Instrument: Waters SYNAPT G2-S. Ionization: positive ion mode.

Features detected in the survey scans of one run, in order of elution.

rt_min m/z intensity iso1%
1.20 427.070 3.7e2 -
1.21 191.069 7.2e2 -
1.21 876.224 6.3e2 -
1.21 950.247 4.7e2 -
1.21 361.081 4.4e2 -
1.22 253.027 4.8e2 -
1.30 1095.260 4.8e2 -
1.30 1171.296 3.7e2 -
1.31 949.247 7.7e2 -
1.31 613.157 6.4e2 -
1.31 1058.252 4.3e2 73
1.32 875.215 7.7e2 -
1.32 761.195 4.4e2 -
1.32 1024.244 4.2e2 -
1.33 237.052 6.1e2 -
1.33 1169.284 5.0e2 -
1.33 515.514 5.5e2 -
1.34 119.014 5.7e2 -
1.34 463.085 4.5e2 -
1.34 1057.257 4.3e2 -
1.34 355.055 4.5e2 -
1.34 113.004 5.7e2 -
1.34 361.081 4.7e2 -
1.35 237.017 6.6e2 -
1.36 537.148 7.1e2 50
1.36 983.234 7.7e2 52
1.37 361.081 7.1e2 -
1.38 613.152 6.7e2 -
1.38 984.229 5.6e2 -
1.38 762.188 6.6e2 -
1.38 799.218 4.0e2 -
1.39 984.243 3.8e2 -
1.39 284.324 7.9e2 -
1.39 613.159 4.7e2 -
1.39 950.251 4.1e2 -
1.40 1169.288 5.5e2 -
1.40 104.999 4.4e2 -
1.41 836.202 5.3e2 -
1.41 355.056 4.8e2 -
1.41 237.051 7.6e2 -
